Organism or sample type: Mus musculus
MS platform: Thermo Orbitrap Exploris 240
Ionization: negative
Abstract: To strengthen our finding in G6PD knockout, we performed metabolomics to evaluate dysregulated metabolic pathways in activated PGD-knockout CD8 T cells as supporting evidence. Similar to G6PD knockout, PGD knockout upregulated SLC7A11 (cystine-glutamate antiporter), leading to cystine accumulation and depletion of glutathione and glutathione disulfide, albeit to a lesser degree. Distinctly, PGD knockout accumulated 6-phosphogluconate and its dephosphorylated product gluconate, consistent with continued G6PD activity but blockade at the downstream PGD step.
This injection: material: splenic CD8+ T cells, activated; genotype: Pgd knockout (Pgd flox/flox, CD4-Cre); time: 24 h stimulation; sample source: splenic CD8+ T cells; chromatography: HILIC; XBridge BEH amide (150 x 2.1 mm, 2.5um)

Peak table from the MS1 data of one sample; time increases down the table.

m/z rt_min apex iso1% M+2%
359.977 6.95 5.6e4 - -
426.321 6.95 5.0e4 - -
329.981 6.95 5.0e4 - -
468.980 6.95 4.9e4 - -
544.491 6.95 4.7e4 - -
545.490 6.95 3.8e4 51 -
834.013 6.95 3.8e4 - -
541.495 6.95 3.7e4 - -
352.039 6.95 3.7e4 - -
486.494 6.95 3.5e4 - -
493.484 6.95 3.4e4 36 -
246.983 6.97 7.2e5 - -
127.944 6.97 7.0e5 - -
91.967 6.97 5.6e5 - -
178.950 6.97 5.1e5 - -
110.917 6.97 4.0e5 - -
180.947 6.97 2.2e5 - -
129.941 6.97 6.1e4 - -
143.970 6.97 5.1e4 - -
621.999 6.97 3.7e4 - -
433.491 6.97 3.6e4 - -
112.914 6.97 3.3e4 - -
250.977 6.99 7.7e5 - -
356.981 6.99 6.7e5 - -
409.985 6.99 4.1e5 - -
176.953 6.99 3.5e5 - -
407.988 6.99 3.0e5 - -
410.983 6.99 1.4e5 - -
489.490 6.99 1.4e5 - -
276.480 6.99 1.3e5 - -
275.481 6.99 1.3e5 - -
458.995 6.99 1.1e5 - -
491.487 6.99 9.7e4 - -
166.018 6.99 8.6e4 - -
277.478 6.99 8.4e4 - -
513.995 6.99 8.4e4 - -
229.956 6.99 8.1e4 - -
307.974 6.99 6.1e4 - -
487.493 6.99 5.6e4 - -
360.975 6.99 5.2e4 - -
141.973 6.99 4.8e4 - -
496.327 6.99 4.6e4 - -
249.978 6.99 4.5e4 - -
428.984 6.99 4.3e4 - -
182.944 6.99 4.2e4 - -
278.477 6.99 3.8e4 - -
502.318 6.99 3.5e4 - -
623.996 6.99 3.4e4 - -
247.981 6.99 3.3e4 - -
299.986 7.01 4.6e5 - -
498.990 7.01 1.9e5 15 -
515.992 7.01 1.5e5 - -
497.659 7.01 1.4e5 16 -
500.321 7.01 1.3e5 - -
694.002 7.01 9.9e4 - -
694.668 7.01 9.7e4 - -
70.947 7.01 9.3e4 - -
836.675 7.01 8.0e4 - -
427.653 7.01 5.5e4 - -
426.987 7.01 5.2e4 - -
594.499 7.01 5.0e4 - -
201.967 7.01 4.1e4 - -
254.971 7.01 4.1e4 - -
386.479 7.01 3.8e4 - -
128.035 7.02 5.8e5 4 -
117.019 7.02 1.5e5 - -
479.990 7.02 4.9e4 - -
252.037 7.02 4.9e4 - -
697.330 7.02 4.3e4 - -
526.166 7.04 7.2e5 25 4
142.978 7.04 4.0e4 - -
563.146 7.06 3.4e4 - -
237.003 7.06 3.3e4 - -
70.948 7.08 6.2e4 - -
140.981 7.08 4.1e4 - -
123.902 7.12 6.0e5 - -
94.925 7.12 3.8e5 - -
136.041 7.12 6.4e4 - -
152.002 7.14 5.1e5 2 -
128.999 7.14 2.2e5 - -
562.143 7.14 1.3e5 - -
129.056 7.14 9.1e4 - -
198.954 7.14 4.5e4 - -
564.139 7.14 4.1e4 - -
351.101 7.14 3.4e4 - -
112.052 7.17 3.4e5 - -
148.028 7.17 3.0e5 - -
103.040 7.17 1.3e5 - -
330.919 7.17 1.1e5 19 37
150.025 7.17 9.5e4 - -
96.922 7.17 7.0e4 - -
276.978 7.17 6.9e4 - -
164.840 7.17 6.1e4 - -
162.843 7.17 5.6e4 - -
312.909 7.17 5.5e4 - -
108.902 7.17 5.4e4 - -
300.040 7.17 5.0e4 - -
173.004 7.17 4.7e4 - -
220.971 7.17 3.6e4 - -
464.302 7.17 3.4e4 28 -
132.868 7.20 7.4e5 - -
168.837 7.20 6.9e5 - -
167.837 7.20 6.2e5 - -
279.039 7.20 5.3e5 8 32
171.832 7.20 5.2e5 - -
94.981 7.20 5.1e5 - -
216.981 7.20 5.0e5 6 3
174.828 7.20 4.1e5 - -
208.935 7.20 3.9e5 - -
197.808 7.20 2.9e5 - -
136.892 7.20 2.7e5 - -
136.863 7.20 2.7e5 - -
224.006 7.20 2.7e5 5 7
195.811 7.20 2.2e5 - -
208.062 7.20 2.0e5 9 -
250.982 7.20 1.9e5 - -
210.932 7.20 1.6e5 - -
217.021 7.20 1.4e5 - -
199.805 7.20 1.3e5 - -
241.120 7.20 1.3e5 10 -
150.887 7.20 1.3e5 - -
127.948 7.20 1.2e5 - -
152.884 7.20 1.2e5 - -
183.007 7.20 1.1e5 9 31
115.077 7.20 1.1e5 - -
247.032 7.20 1.0e5 - -
210.843 7.20 8.7e4 - -
268.801 7.20 8.4e4 - -
135.895 7.20 7.8e4 - -
173.829 7.20 7.7e4 - -
223.029 7.20 7.4e4 - -
228.028 7.20 7.2e4 - -
225.026 7.20 7.2e4 - -
162.839 7.20 6.7e4 - -
212.033 7.20 6.4e4 - -
160.842 7.20 6.4e4 - -
252.979 7.20 6.1e4 - -
208.845 7.20 6.1e4 - -
270.798 7.20 5.0e4 - -
256.236 7.20 4.7e4 - -
194.046 7.20 4.6e4 - -
266.804 7.20 4.1e4 - -
190.037 7.20 4.1e4 - -
108.979 7.20 3.9e4 - -
102.002 7.20 3.5e4 - -
129.092 7.20 3.5e4 - -
112.986 7.23 3.4e5 - -
98.025 7.23 3.0e5 - -
127.897 7.23 1.4e5 - -
199.170 7.23 1.4e5 - -
122.976 7.23 9.9e4 - -
144.067 7.23 7.1e4 - -
293.029 7.23 3.4e4 - -
112.052 7.26 7.6e5 2 -
243.062 7.26 1.0e5 9 -
157.123 7.26 1.0e5 - -
171.139 7.29 1.7e5 8 -
131.035 7.29 1.4e5 - -
131.010 7.29 1.3e5 - -
143.108 7.29 5.5e4 - -
198.892 7.29 4.8e4 - -
265.075 7.32 2.2e5 8 9
221.801 7.32 2.0e5 - -
155.002 7.32 1.9e5 - -
113.025 7.32 1.4e5 10 -
227.202 7.32 7.5e4 - -
161.046 7.32 7.1e4 - -
179.038 7.32 6.6e4 - -
139.985 7.32 4.6e4 - -
129.019 7.35 7.2e4 - -
157.872 7.35 3.9e4 - -
121.030 7.37 4.1e5 - -
223.798 7.37 4.0e5 - -
135.031 7.37 1.4e5 - -
201.026 7.37 6.1e4 9 -
185.155 7.37 3.8e4 - -
125.900 7.40 7.2e5 - -
174.828 7.40 3.2e5 - -
217.003 7.40 9.5e4 - -
176.826 7.40 6.0e4 - -
94.981 7.43 6.5e5 - -
168.836 7.43 6.0e5 - -
116.973 7.43 1.1e5 - -
129.019 7.43 9.4e4 - -
234.976 7.43 5.5e4 - -
429.628 7.43 5.0e4 - -
207.051 7.43 4.7e4 - -
452.095 7.43 3.9e4 22 -
247.843 7.43 3.7e4 - -
187.042 7.45 3.5e5 - -
119.035 7.45 1.4e5 - -
99.006 7.45 1.3e5 - -
188.939 7.45 1.0e5 - -
281.055 7.45 9.7e4 - -
240.970 7.45 9.0e4 - -
245.078 7.45 8.6e4 9 -
180.926 7.45 8.2e4 - -
147.947 7.45 6.8e4 - -
228.932 7.45 4.6e4 - -
204.971 7.45 4.5e4 - -
